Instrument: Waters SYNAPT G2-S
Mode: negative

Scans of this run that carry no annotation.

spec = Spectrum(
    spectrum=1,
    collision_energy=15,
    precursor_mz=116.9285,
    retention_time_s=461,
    peak_list=[(99.926, 100), (100.923, 10), (116.928, 87)]
)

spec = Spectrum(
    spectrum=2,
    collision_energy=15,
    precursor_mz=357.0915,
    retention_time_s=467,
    peak_list=[(112.934, 19), (116.013, 29), (146.969, 17), (199.060, 38), (258.088, 17), (291.109, 23), (293.180, 100), (295.106, 17), (315.253, 28), (315.673, 17)]
)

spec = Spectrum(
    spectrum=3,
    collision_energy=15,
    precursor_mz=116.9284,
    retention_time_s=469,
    peak_list=[(99.925, 100), (100.926, 9), (104.911, 9), (116.930, 38)]
)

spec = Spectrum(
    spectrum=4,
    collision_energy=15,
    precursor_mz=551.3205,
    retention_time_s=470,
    peak_list=[(135.892, 11), (265.143, 8), (377.230, 10), (393.815, 11), (421.193, 8), (422.043, 8), (485.304, 7), (489.314, 6), (507.328, 8), (551.318, 100)]
)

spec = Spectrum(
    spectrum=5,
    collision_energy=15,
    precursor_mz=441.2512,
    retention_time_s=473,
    peak_list=[(96.961, 9), (109.886, 1), (221.188, 2), (238.931, 1), (305.175, 1), (341.112, 2), (397.109, 10), (397.218, 1), (397.228, 2), (441.252, 100)]
)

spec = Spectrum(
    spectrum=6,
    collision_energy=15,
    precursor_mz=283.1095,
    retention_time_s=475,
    peak_list=[(149.904, 23), (159.896, 10), (248.813, 14), (251.044, 15), (251.049, 42), (267.081, 100), (268.088, 19), (270.885, 11), (283.105, 42), (283.111, 55)]
)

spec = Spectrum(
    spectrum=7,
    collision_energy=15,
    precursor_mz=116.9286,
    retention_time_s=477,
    peak_list=[(77.087, 7), (99.925, 100), (100.926, 8), (116.929, 67)]
)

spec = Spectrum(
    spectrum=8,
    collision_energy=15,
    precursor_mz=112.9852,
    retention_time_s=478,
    peak_list=[(99.926, 100)]
)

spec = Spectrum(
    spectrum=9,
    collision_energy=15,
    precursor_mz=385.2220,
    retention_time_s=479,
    peak_list=[(112.989, 84), (129.902, 43), (138.908, 84), (165.124, 100), (184.020, 50), (219.857, 45), (232.921, 43), (259.207, 80), (280.236, 50), (336.063, 43)]
)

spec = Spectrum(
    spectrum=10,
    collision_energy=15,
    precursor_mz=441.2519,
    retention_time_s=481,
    peak_list=[(95.952, 2), (96.961, 4), (98.964, 2), (139.045, 1), (190.855, 1), (194.914, 1), (238.836, 1), (240.911, 1), (308.800, 1), (441.252, 100)]
)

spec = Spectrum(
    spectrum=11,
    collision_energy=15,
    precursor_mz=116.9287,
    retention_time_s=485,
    peak_list=[(73.916, 24), (99.923, 22), (99.926, 100), (100.926, 37), (101.926, 53), (113.944, 26), (116.926, 44), (116.930, 89)]
)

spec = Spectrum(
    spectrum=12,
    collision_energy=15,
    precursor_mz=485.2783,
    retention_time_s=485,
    peak_list=[(85.029, 1), (96.960, 9), (205.828, 1), (229.038, 1), (252.803, 1), (419.206, 1), (431.046, 1), (446.886, 1), (461.107, 1), (485.278, 100)]
)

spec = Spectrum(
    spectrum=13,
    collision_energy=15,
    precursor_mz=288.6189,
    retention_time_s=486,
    peak_list=[(94.036, 83), (96.959, 79), (97.097, 77), (98.957, 83), (98.966, 73), (98.970, 81), (106.981, 79), (146.040, 69), (153.922, 80), (247.102, 100)]
)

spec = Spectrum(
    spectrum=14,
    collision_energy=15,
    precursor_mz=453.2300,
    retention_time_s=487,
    peak_list=[(96.960, 20), (112.987, 8), (138.906, 5), (153.027, 4), (254.820, 4), (264.186, 6), (274.175, 5), (367.146, 4), (411.024, 5), (453.230, 100)]
)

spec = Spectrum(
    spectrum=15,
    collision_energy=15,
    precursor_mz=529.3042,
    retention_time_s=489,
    peak_list=[(192.929, 2), (211.029, 3), (271.047, 2), (280.840, 2), (285.117, 2), (325.186, 3), (352.385, 2), (412.069, 2), (447.236, 5), (529.302, 100)]
)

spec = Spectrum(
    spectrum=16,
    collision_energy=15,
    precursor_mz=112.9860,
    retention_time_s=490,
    peak_list=[(99.926, 100)]
)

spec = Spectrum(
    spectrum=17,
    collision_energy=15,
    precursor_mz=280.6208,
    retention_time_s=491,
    peak_list=[(79.958, 82), (130.088, 37), (131.038, 65), (170.027, 84), (176.144, 47), (207.089, 40), (237.188, 40), (250.147, 100), (267.081, 65), (268.081, 40)]
)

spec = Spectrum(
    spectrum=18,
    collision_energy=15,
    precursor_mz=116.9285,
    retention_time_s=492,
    peak_list=[(99.926, 100), (100.925, 43), (103.104, 8), (116.928, 10)]
)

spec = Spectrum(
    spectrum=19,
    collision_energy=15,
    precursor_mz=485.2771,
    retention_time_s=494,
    peak_list=[(96.958, 2), (96.961, 4), (158.969, 2), (167.001, 2), (316.866, 2), (376.182, 2), (391.297, 2), (423.394, 2), (470.094, 3), (485.278, 100)]
)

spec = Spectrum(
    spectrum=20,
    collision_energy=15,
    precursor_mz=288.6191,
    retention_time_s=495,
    peak_list=[(96.960, 69), (100.935, 34), (146.905, 37), (181.051, 40), (205.126, 73), (225.185, 33), (225.869, 33), (226.877, 100), (257.057, 44)]
)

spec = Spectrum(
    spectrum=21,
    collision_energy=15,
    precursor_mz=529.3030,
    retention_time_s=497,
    peak_list=[(75.009, 1), (96.960, 2), (122.974, 1), (162.112, 1), (229.036, 1), (325.184, 2), (388.239, 1), (439.846, 1), (515.509, 1), (529.304, 100)]
)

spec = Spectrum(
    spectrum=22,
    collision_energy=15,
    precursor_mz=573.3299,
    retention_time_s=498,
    peak_list=[(96.960, 2), (112.985, 1), (262.186, 2), (495.082, 2), (501.725, 2), (510.211, 1), (527.285, 2), (536.114, 2), (566.459, 1), (573.329, 100)]
)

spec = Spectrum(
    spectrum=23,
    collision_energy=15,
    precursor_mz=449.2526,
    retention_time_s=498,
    peak_list=[(114.028, 24), (154.051, 27), (185.028, 21), (251.806, 29), (295.076, 33), (305.104, 22), (368.232, 22), (381.237, 24), (411.025, 21), (449.252, 100)]
)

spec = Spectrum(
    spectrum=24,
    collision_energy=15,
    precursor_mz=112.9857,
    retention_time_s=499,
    peak_list=[(99.926, 100)]
)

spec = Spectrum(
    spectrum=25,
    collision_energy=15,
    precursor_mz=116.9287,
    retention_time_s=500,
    peak_list=[(99.925, 100), (100.100, 23), (101.924, 15), (101.931, 17), (116.928, 47)]
)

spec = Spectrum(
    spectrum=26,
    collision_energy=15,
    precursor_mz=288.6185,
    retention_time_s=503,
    peak_list=[(100.933, 90), (154.010, 90), (159.999, 100), (175.004, 81), (208.866, 71), (260.911, 76)]
)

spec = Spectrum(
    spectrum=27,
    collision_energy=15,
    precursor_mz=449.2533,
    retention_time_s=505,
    peak_list=[(85.030, 10), (112.988, 9), (117.956, 8), (164.036, 16), (198.099, 9), (339.206, 12), (341.248, 9), (374.140, 15), (389.235, 11), (449.250, 100)]
)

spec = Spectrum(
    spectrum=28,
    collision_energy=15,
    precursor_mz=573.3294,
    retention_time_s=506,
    peak_list=[(123.986, 1), (301.110, 1), (317.064, 1), (348.857, 1), (429.912, 1), (436.391, 2), (462.115, 1), (560.936, 1), (562.382, 1), (573.329, 100)]
)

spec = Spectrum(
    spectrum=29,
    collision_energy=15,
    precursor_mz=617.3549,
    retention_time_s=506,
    peak_list=[(98.957, 1), (288.872, 1), (325.189, 1), (364.304, 2), (404.666, 1), (435.699, 2), (480.467, 1), (572.295, 1), (580.774, 1), (617.356, 100)]
)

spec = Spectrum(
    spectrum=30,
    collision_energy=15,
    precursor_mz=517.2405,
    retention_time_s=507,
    peak_list=[(112.986, 20), (130.827, 39), (130.872, 9), (131.020, 53), (131.069, 100), (131.116, 22), (131.975, 7), (136.913, 9), (330.782, 12), (449.254, 23)]
)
